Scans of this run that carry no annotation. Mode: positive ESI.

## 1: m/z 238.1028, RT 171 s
{"mzs": [109.0958,120.0786,125.0951,128.9585,192.1017,193.1039,194.1054,220.1219,238.1040], "intensities": [0.12,0.39,0.10,0.13,1.00,0.41,0.14,0.18,0.69]}

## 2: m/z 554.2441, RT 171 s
{"mzs": [355.0756,383.1481,437.2374,438.2405,445.2960,466.2739,495.2454,496.2445,497.2462,554.2499], "intensities": [0.06,0.04,0.20,0.03,0.03,0.03,0.60,0.18,0.08,1.00]}

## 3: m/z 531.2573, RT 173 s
{"mzs": [103.0390,205.1166,207.1179,235.1118,293.1711,294.1902,320.2032,343.2402,382.2481,396.2083], "intensities": [1.00,0.52,0.45,0.77,0.60,0.52,0.83,0.56,0.58,0.51]}

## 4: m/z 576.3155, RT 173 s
{"mzs": [103.0375,133.0849,147.0590,177.1106,235.1156,279.1421,338.2137,531.3030,561.3101,562.3137], "intensities": [0.81,0.92,0.42,0.58,0.36,0.60,0.42,0.38,1.00,0.59]}

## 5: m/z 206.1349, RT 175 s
{"mzs": [99.0772,131.1187,144.1357,149.1323,165.1028,170.1206,188.1248,206.1359], "intensities": [0.09,0.09,0.11,0.08,0.02,0.22,0.20,1.00]}

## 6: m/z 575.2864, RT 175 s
{"mzs": [103.0362,131.0668,147.0607,177.1098,191.0870,235.1157,279.1392,323.1704,529.2835,575.2819], "intensities": [0.92,0.26,0.41,0.17,0.61,0.48,0.23,0.25,0.39,1.00]}

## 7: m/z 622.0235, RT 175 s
{"mzs": [103.0394,191.0847,229.9197,561.2456,561.2797,575.2786,619.2551,620.2617,620.3516,622.0303], "intensities": [0.09,0.10,0.07,0.14,0.10,0.10,0.54,0.08,1.00,0.82]}

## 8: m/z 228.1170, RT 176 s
{"mzs": [153.0539,181.1232,183.0970,193.0862,228.1177], "intensities": [0.17,0.30,0.19,0.11,1.00]}

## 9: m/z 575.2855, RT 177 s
{"mzs": [103.0357,147.0635,191.0900,235.1141,279.1410,408.2547,429.2625,473.2584,558.3564,575.2924], "intensities": [1.00,0.36,0.20,0.48,0.25,0.29,0.24,0.29,0.36,0.71]}

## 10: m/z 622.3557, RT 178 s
{"mzs": [133.0831,239.1568,338.2250,393.9745,539.9990,605.3380,606.3349,620.3414,620.3981,622.3620], "intensities": [0.12,0.04,0.06,0.06,0.07,0.13,0.04,0.05,0.04,1.00]}

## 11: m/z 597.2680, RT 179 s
{"mzs": [177.1172,272.1477,309.1603,316.1759,342.1839,360.1974,437.2362,539.2659,570.3173,594.3062], "intensities": [0.44,0.48,0.44,1.00,0.41,0.64,0.37,0.39,0.38,0.59]}

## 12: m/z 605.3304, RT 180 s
{"mzs": [89.0577,201.1297,222.1349,235.0463,285.0378,322.0903,353.2157,517.2972,591.3557,605.3310], "intensities": [0.30,0.17,0.18,0.17,0.20,0.17,0.30,0.19,0.32,1.00]}

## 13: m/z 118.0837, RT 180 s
{"mzs": [118.0851,118.1211,118.1607], "intensities": [1.00,0.14,0.02]}

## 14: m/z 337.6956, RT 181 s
{"mzs": [89.0574,90.0643,103.0530,133.0842,144.0772,161.0440,306.1484,315.1462,329.1873,329.6885], "intensities": [0.95,0.38,0.46,1.00,0.41,0.44,0.71,0.68,0.95,0.66]}

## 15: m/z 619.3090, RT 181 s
{"mzs": [87.0402,103.0365,147.0633,191.0877,235.1138,364.2343,408.2544,517.2845,540.0098,619.3094], "intensities": [0.27,1.00,0.25,0.48,0.79,0.34,0.51,0.30,0.55,0.79]}

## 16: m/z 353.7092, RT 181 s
{"mzs": [89.0572,133.1008,177.1067,192.0786,221.0291,248.1486,254.1561,292.1700,336.2001,338.7142], "intensities": [0.49,0.49,0.32,0.34,0.31,0.47,0.46,1.00,0.57,0.57]}

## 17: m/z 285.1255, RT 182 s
{"mzs": [85.0992,113.0546,126.9857,153.0528,182.0592,189.1932,199.0752,267.1533,268.1469,285.1281], "intensities": [0.09,0.12,0.13,0.09,0.09,0.11,0.08,0.09,0.15,1.00]}

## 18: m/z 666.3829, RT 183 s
{"mzs": [103.0369,133.0843,177.1087,235.1157,382.2453,622.0251,622.0723,649.3672,664.3859,666.3920], "intensities": [0.13,0.13,0.06,0.03,0.04,0.11,0.03,0.19,0.04,1.00]}

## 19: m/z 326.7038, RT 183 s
{"mzs": [89.0575,103.0369,146.0918,155.0956,162.1008,166.0851,177.1117,265.1338,293.0720,318.1948], "intensities": [1.00,0.43,0.43,0.41,0.41,0.37,0.40,0.41,0.38,0.45]}

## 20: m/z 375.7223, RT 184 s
{"mzs": [89.0592,130.0834,133.0820,147.0959,248.1483,274.1710,292.1726,336.2013,360.7138,375.7221], "intensities": [0.62,0.38,0.82,0.44,0.90,0.39,0.62,0.56,0.58,1.00]}

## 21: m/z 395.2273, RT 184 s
{"mzs": [248.1493,268.1537,305.1546,336.2104,370.1855,377.1593,381.2167,386.7177,387.2157,393.1929], "intensities": [0.26,0.52,0.76,0.64,0.26,0.28,0.30,1.00,0.48,0.40]}

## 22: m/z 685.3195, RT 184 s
{"mzs": [89.0561,280.1432,497.3359,509.7938,569.3134,627.3220,628.3184,682.4368,683.3617,685.3258], "intensities": [0.03,0.03,0.02,0.02,0.06,0.10,0.10,0.04,0.03,1.00]}

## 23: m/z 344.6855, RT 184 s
{"mzs": [103.0414,109.0979,137.0603,140.0650,199.0944,214.1252,217.1011,232.1252,323.1689,329.1422], "intensities": [0.65,1.00,0.77,0.55,0.68,0.84,0.98,0.80,0.62,0.93]}

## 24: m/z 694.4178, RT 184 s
{"mzs": [89.0578,133.0843,175.0955,177.1109,179.1301,265.1607,459.2841,573.3354,679.4103,680.4133], "intensities": [0.15,0.60,0.13,0.30,0.07,0.08,0.08,0.08,1.00,0.18]}

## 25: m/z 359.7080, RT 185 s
{"mzs": [89.0551,133.0848,134.0845,166.0872,177.1096,187.1027,210.1139,221.1392,341.2116,351.1966], "intensities": [0.66,1.00,0.28,0.53,0.31,0.20,0.33,0.29,0.25,0.36]}

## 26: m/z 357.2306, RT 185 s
{"mzs": [89.0581,133.0832,166.0895,171.1067,177.1122,221.1339,340.2113,340.7055,348.7183,351.1940], "intensities": [1.00,0.48,0.37,0.21,0.77,0.31,0.54,0.36,0.22,0.29]}

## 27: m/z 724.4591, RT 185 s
{"mzs": [89.0579,120.0780,183.1245,228.1135,459.2792,481.2658,508.1928,680.4169,681.4149,724.4665], "intensities": [0.04,0.06,0.04,0.05,0.05,0.05,0.04,0.05,0.07,1.00]}

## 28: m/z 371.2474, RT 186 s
{"mzs": [89.0597,99.0410,146.0783,255.0401,297.1310,309.1967,319.1455,319.2122,329.0774,369.1709], "intensities": [0.46,0.47,0.51,0.45,0.39,0.54,0.48,0.45,0.43,1.00]}

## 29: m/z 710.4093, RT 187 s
{"mzs": [87.0405,103.0356,133.0839,147.0686,265.1568,637.6411,693.3858,694.3939,707.3387,710.4191], "intensities": [0.07,0.04,0.11,0.03,0.05,0.04,0.09,0.06,0.05,1.00]}

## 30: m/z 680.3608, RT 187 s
{"mzs": [89.0628,103.0350,133.0864,382.2440,426.2568,513.2941,635.8270,663.3843,664.3857,680.3669], "intensities": [0.21,0.27,0.26,0.23,0.21,0.21,0.20,0.27,0.21,1.00]}

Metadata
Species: Homo sapiens
Mass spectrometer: maXis
Preparation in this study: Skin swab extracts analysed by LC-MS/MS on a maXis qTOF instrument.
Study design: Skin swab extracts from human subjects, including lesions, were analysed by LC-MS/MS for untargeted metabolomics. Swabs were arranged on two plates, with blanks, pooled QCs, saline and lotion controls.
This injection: material: skin swab extract
Title: skin swabs
Keywords: skin swabs, lesions
MassIVE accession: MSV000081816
